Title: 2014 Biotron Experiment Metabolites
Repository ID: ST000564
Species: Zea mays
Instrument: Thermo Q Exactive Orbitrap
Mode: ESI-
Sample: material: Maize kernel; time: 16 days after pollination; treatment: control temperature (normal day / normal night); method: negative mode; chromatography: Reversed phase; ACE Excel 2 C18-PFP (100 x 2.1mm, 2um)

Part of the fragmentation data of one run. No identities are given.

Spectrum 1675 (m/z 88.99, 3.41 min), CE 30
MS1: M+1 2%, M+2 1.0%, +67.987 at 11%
88.9877 (668), 60.9924 (999)

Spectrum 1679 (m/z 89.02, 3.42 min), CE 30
89.0239 (64), 60.9925 (999)

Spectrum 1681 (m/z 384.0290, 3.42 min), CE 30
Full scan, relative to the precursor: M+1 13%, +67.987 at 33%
270.0356 (212), 248.9083 (42), 248.0541 (83), 220.9245 (74), 202.0481 (511), 181.0703 (83), 180.0665 (999), 112.9858 (531)

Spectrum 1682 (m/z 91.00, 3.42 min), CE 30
62.9967 (999)

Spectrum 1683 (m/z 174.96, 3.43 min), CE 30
174.9562 (99), 157.0142 (84), 146.9613 (999), 118.9660 (110)

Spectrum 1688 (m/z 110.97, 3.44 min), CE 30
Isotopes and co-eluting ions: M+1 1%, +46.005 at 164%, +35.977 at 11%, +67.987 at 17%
85.0248 (695), 83.0133 (999), 66.9938 (751), 50.9754 (675)

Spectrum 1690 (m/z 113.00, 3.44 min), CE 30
68.9950 (999)

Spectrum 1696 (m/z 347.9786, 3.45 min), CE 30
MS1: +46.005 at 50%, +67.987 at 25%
341.2047 (159), 303.9906 (180), 259.9988 (267), 251.9964 (999), 210.2566 (171), 183.1267 (132), 92.9566 (140), 92.1030 (195), 78.9585 (151)

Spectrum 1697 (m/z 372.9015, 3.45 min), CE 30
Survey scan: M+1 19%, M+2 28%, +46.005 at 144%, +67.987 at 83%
193.4142 (56), 174.9557 (999), 146.9613 (53), 128.8862 (59), 57.6867 (43), 56.3171 (44)

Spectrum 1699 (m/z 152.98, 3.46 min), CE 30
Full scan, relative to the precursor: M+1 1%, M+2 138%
152.9778 (256), 108.9886 (999), 108.9683 (53), 98.9838 (62), 64.9984 (146)

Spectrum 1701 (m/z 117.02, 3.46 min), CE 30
117.0195 (277), 99.0085 (84), 73.0289 (999), 60.9922 (69)

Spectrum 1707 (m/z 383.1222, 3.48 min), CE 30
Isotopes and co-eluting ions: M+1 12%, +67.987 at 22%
270.0368 (97), 248.0542 (61), 202.0481 (452), 180.0665 (999), 178.9581 (53), 112.9855 (101)

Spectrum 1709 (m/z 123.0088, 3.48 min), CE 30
123.0088 (999), 100.3107 (72), 96.5600 (68), 95.0134 (822), 94.9803 (167), 68.4262 (78), 50.2229 (68)

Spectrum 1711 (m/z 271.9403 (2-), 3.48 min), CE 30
369.4399 (96), 352.8959 (138), 300.8189 (135), 296.4836 (108), 256.8759 (97), 204.9030 (447), 180.9226 (163), 141.4093 (111), 111.0196 (976), 107.7995 (97), 105.5903 (104), 98.8565 (92), 79.1075 (108), 78.9585 (999), 66.0183 (89), 59.7106 (94), 56.3586 (90), 53.9176 (100)

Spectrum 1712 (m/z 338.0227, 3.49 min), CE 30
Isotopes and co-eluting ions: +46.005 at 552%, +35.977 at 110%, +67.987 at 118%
275.0637 (126), 270.0362 (166), 202.9418 (107), 202.0486 (999), 172.9378 (121), 142.0857 (100), 104.8665 (90)

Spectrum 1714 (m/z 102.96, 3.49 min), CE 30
102.9569 (238), 75.0080 (224), 61.9875 (170), 59.0130 (999)

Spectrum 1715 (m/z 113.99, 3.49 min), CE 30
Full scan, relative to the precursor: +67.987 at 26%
68.9950 (999)

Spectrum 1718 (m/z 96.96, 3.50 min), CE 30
96.9599 (386), 78.9585 (999)

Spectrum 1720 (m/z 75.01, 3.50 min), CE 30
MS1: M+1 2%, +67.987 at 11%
75.0082 (999), 72.9924 (28), 72.8546 (11)

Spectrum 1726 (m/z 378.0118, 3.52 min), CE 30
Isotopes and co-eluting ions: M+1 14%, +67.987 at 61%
264.0188 (908), 174.9560 (999), 172.9392 (93), 146.9614 (94)

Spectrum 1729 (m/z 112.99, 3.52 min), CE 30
68.9951 (999)

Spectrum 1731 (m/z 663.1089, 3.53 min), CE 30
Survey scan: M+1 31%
427.0242 (86), 426.0209 (999), 408.0114 (312), 346.0560 (87), 329.0477 (71), 328.0455 (551), 272.9572 (303), 174.9812 (74), 158.9253 (493), 134.0473 (427), 96.9694 (48), 78.9584 (420)

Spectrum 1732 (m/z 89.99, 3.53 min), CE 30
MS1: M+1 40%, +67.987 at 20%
89.9910 (48), 60.9925 (999)

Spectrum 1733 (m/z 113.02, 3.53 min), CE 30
68.9950 (999)

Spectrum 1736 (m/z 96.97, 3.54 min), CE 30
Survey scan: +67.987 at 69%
96.9694 (195), 78.9585 (999)

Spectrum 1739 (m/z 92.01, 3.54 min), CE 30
76.1027 (163), 65.0137 (999)

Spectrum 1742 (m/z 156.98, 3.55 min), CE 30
89.0240 (83), 88.9877 (999), 84.9902 (358), 60.9923 (104)

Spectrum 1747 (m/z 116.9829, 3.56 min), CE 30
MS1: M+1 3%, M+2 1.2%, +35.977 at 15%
116.9832 (196), 99.9254 (69), 99.0082 (100), 73.0288 (999), 60.9924 (109)

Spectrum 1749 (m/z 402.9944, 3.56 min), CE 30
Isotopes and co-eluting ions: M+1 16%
402.9940 (85), 384.9867 (111), 306.0087 (96), 305.0185 (74), 281.1593 (63), 272.9577 (250), 198.9360 (586), 170.9419 (314), 158.9252 (999), 154.9462 (122), 111.0196 (594), 110.9703 (70), 92.1036 (73), 78.9585 (841), 53.9705 (63)

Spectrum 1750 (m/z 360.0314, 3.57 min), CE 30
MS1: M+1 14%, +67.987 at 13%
276.7866 (78), 275.1285 (79), 217.0687 (69), 202.0482 (999), 165.9414 (70), 116.9824 (85), 92.1038 (126), 88.9877 (389), 84.9899 (82), 78.9585 (91)

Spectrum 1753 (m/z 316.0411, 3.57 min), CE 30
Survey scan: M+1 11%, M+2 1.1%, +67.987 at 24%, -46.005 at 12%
248.0536 (153), 202.0482 (533), 180.0665 (999), 112.9857 (489)

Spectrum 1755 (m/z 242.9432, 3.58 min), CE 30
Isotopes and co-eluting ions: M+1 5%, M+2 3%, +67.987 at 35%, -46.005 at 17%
174.9561 (999), 170.9220 (59), 146.9613 (759)

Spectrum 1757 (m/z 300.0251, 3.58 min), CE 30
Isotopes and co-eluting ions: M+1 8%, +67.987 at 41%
253.9912 (40), 187.9411 (57), 186.9389 (133), 184.9512 (47), 180.0665 (370), 164.9272 (260), 96.9694 (999), 78.9585 (272)

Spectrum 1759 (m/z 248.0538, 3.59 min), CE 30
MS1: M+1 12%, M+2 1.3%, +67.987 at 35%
202.0483 (159), 181.0703 (46), 180.0667 (999), 163.0399 (84), 112.9855 (275)

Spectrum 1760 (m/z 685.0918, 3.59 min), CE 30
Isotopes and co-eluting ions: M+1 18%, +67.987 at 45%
448.0037 (999), 429.9939 (343), 426.0218 (118), 364.7377 (63), 346.0561 (148), 341.0191 (65), 312.9507 (477), 207.1793 (58), 52.0097 (65)

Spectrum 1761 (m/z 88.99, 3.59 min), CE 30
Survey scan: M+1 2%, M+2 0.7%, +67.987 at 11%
88.9877 (676), 60.9924 (999)

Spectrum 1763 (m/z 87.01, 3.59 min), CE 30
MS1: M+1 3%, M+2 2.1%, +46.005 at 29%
87.0083 (999), 81.4079 (22), 75.3259 (20), 71.1907 (24), 62.8837 (27), 59.0130 (37)

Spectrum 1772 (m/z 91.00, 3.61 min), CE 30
52.0380 (999)

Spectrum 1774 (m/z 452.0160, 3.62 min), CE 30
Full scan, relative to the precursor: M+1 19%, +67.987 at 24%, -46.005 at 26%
381.3767 (95), 337.9746 (119), 270.0355 (999), 248.0524 (125), 202.0479 (877), 180.9733 (113), 180.0666 (366), 115.8670 (90), 114.1465 (80), 112.9855 (946)

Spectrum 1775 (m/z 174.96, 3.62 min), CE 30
174.9561 (94), 146.9613 (999), 118.9663 (104)

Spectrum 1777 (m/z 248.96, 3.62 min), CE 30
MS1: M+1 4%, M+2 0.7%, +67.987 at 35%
220.9244 (82), 202.0484 (191), 192.9289 (86), 181.0702 (174), 180.9240 (68), 180.0667 (999), 163.0402 (86), 154.9731 (49), 112.9855 (867)

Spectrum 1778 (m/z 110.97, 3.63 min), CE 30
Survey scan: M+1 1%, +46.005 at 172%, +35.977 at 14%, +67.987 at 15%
68.0248 (754), 68.0134 (999), 66.9937 (770)

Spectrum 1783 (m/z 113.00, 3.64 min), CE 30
68.9951 (999)

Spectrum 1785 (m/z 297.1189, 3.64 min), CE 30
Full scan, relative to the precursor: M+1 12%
182.7395 (153), 96.9690 (218), 80.1095 (164), 78.9585 (999), 58.7416 (136), 56.5102 (160)

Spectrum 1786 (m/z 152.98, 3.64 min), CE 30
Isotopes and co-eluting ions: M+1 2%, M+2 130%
152.9777 (184), 108.9886 (999), 108.9683 (51), 64.9981 (147)

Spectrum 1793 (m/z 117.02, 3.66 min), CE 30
117.0194 (228), 99.0085 (55), 73.0288 (999), 60.9923 (60)

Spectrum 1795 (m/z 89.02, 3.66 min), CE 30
89.0239 (56), 60.9925 (999)

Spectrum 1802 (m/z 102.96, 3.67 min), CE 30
75.0081 (150), 74.9611 (314), 65.9980 (151), 64.9716 (166), 59.0130 (999), 53.0645 (141)

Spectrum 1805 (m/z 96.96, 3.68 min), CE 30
96.9599 (362), 78.9585 (999)

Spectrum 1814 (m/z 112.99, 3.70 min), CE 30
84.9902 (43), 68.9951 (999)

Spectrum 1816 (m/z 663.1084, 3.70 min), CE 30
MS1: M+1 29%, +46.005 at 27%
427.0266 (112), 426.0206 (999), 408.0121 (256), 346.0560 (86), 328.0449 (477), 272.9568 (295), 174.9803 (42), 158.9254 (496), 134.0471 (401), 96.9692 (77), 78.9584 (367)

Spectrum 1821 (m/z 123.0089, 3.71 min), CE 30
123.0092 (999), 109.9243 (62), 95.0134 (742), 94.9801 (93), 77.9641 (74)

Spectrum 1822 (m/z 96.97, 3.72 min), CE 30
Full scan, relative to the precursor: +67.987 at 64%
96.9694 (205), 78.9585 (999)

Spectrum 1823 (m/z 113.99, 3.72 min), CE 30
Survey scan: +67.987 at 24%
84.9904 (50), 68.9950 (999)

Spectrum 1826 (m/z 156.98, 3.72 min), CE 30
89.0240 (85), 88.9877 (999), 84.9902 (367), 60.9924 (110)

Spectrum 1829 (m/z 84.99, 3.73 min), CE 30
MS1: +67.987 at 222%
77.4860 (999), 67.7579 (942), 59.7471 (857)

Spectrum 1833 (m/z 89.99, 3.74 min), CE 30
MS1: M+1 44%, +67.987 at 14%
89.9910 (44), 60.9925 (999)

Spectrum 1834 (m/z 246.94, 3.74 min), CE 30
202.0486 (179), 190.9332 (53), 180.0667 (999), 179.0378 (142), 178.9582 (375), 150.9537 (60), 138.9650 (73), 116.9826 (177), 112.9857 (734)

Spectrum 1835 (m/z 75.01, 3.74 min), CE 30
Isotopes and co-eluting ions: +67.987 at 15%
75.0082 (999), 72.9924 (43), 59.8665 (13), 51.5522 (10)

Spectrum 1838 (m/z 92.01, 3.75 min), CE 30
83.9074 (247), 76.0334 (188), 72.9927 (309), 65.0137 (999)

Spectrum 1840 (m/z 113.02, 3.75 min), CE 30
84.9903 (62), 68.9951 (999)

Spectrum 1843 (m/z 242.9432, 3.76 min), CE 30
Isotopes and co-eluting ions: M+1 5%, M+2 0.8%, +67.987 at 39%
174.9561 (999), 170.9214 (49), 146.9613 (820)

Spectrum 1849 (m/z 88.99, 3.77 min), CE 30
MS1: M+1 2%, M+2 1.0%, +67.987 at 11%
88.9877 (668), 60.9924 (999)
